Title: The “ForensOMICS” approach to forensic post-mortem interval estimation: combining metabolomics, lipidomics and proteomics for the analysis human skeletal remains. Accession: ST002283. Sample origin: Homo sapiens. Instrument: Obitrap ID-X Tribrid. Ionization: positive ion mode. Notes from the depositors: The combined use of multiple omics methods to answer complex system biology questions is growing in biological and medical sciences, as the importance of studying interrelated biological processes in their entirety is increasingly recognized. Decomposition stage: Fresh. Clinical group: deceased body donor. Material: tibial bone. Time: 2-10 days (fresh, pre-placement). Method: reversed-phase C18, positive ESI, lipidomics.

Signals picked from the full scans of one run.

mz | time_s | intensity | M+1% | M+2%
762.5958 | 350 | 6.6e5 | - | -
691.5670 | 352 | 1.2e6 | - | -
612.4283 | 353 | 7.7e5 | - | -
701.5609 | 354 | 1.2e6 | - | -
607.7653 | 354 | 9.4e5 | - | -
775.4859 | 354 | 8.0e5 | - | -
557.4456 | 354 | 7.9e5 | - | -
910.1253 | 354 | 7.1e5 | - | -
753.9746 | 354 | 6.6e5 | - | -
607.4947 | 355 | 2.1e6 | 46 | -
828.6564 | 356 | 1.1e6 | - | -
655.4925 | 358 | 1.5e6 | - | -
856.6861 | 358 | 8.7e5 | - | -
855.6753 | 358 | 8.7e5 | - | -
650.5372 | 358 | 8.2e5 | - | -
633.5100 | 359 | 4.4e6 | 44 | 10
656.5838 | 359 | 2.6e6 | 46 | -
794.6153 | 359 | 2.1e6 | 66 | -
808.6303 | 359 | 1.3e6 | - | -
575.5047 | 359 | 1.2e6 | 50 | -
945.6536 | 359 | 1.1e6 | - | -
821.6347 | 359 | 1.0e6 | - | -
709.4473 | 359 | 6.6e5 | - | -
554.3948 | 359 | 6.6e5 | - | -
578.4147 | 359 | 9.2e5 | - | -
637.1162 | 359 | 6.5e5 | - | -
668.9853 | 360 | 8.1e5 | - | -
800.6244 | 361 | 7.8e5 | - | -
719.5716 | 363 | 3.6e6 | 45 | 12
683.6028 | 363 | 1.3e6 | - | -
1001.7302 | 363 | 7.3e5 | - | -
787.6094 | 364 | 8.8e5 | - | -
880.6876 | 365 | 1.8e6 | 65 | -
997.7750 | 365 | 1.7e6 | - | -
811.6495 | 365 | 1.4e6 | - | -
840.6929 | 365 | 1.0e6 | 54 | -
1010.7487 | 365 | 7.8e5 | - | -
853.6598 | 365 | 6.7e5 | - | -
1024.8016 | 366 | 7.2e5 | - | -
955.6847 | 368 | 9.9e5 | 39 | -
823.6493 | 369 | 3.7e6 | - | -
996.7706 | 369 | 2.9e6 | - | -
981.7800 | 369 | 2.7e6 | - | -
644.5474 | 369 | 2.1e6 | 38 | -
906.7027 | 369 | 2.0e6 | 53 | -
1081.8028 | 369 | 2.0e6 | 30 | -
1004.7757 | 369 | 2.0e6 | - | -
836.6614 | 369 | 1.9e6 | - | -
1096.7943 | 369 | 1.8e6 | - | -
698.5941 | 369 | 1.7e6 | - | -
1008.8062 | 369 | 1.5e6 | 67 | -
1002.7593 | 369 | 1.5e6 | - | -
1184.8464 | 369 | 1.5e6 | - | -
672.5779 | 369 | 1.3e6 | 43 | -
1020.7720 | 369 | 1.2e6 | 62 | -
992.8103 | 369 | 1.1e6 | - | -
1038.7798 | 369 | 1.0e6 | - | -
986.7612 | 369 | 1.0e6 | - | -
732.5482 | 369 | 9.9e5 | - | -
703.5406 | 369 | 9.5e5 | - | -
1141.8242 | 369 | 8.9e5 | - | -
924.7127 | 369 | 8.2e5 | - | -
866.7080 | 369 | 7.2e5 | - | -
792.6358 | 369 | 7.0e5 | - | -
867.7105 | 369 | 6.6e5 | - | -
930.7045 | 369 | 6.5e5 | - | -
801.5855 | 369 | 1.2e6 | 61 | -
876.6940 | 371 | 1.5e6 | - | -
528.4071 | 371 | 1.3e6 | - | -
506.3940 | 371 | 9.4e5 | - | -
523.0024 | 371 | 7.3e5 | - | -
924.2708 | 371 | 1.1e6 | - | -
804.6056 | 372 | 8.3e5 | - | -
926.2703 | 372 | 7.8e5 | 59 | -
925.2711 | 373 | 7.4e5 | - | -
877.6969 | 374 | 8.0e5 | - | -
825.6646 | 375 | 4.1e6 | 70 | -
848.6617 | 375 | 3.2e6 | 57 | -
670.5630 | 375 | 2.8e6 | 45 | -
820.6308 | 375 | 2.2e6 | - | -
868.6871 | 375 | 1.2e6 | - | -
803.6013 | 375 | 1.0e6 | - | -
699.5974 | 375 | 9.4e5 | - | -
763.6087 | 375 | 9.1e5 | 64 | -
593.5148 | 375 | 7.5e5 | - | -
665.7976 | 375 | 7.4e5 | - | -
832.6704 | 375 | 7.2e5 | - | -
800.6550 | 375 | 7.0e5 | - | -
797.4992 | 375 | 6.8e5 | 73 | -
600.5206 | 375 | 6.8e5 | - | -
754.6195 | 375 | 6.7e5 | - | -
753.9744 | 375 | 6.7e5 | - | -
628.5515 | 377 | 2.1e6 | 47 | -
853.6954 | 377 | 1.7e6 | - | -
782.6148 | 377 | 1.3e6 | 64 | -
593.0893 | 377 | 1.2e6 | - | -
576.5078 | 377 | 1.0e6 | - | -
534.3883 | 377 | 9.1e5 | - | -
956.7210 | 377 | 7.7e5 | - | -
575.5043 | 378 | 2.7e6 | - | -
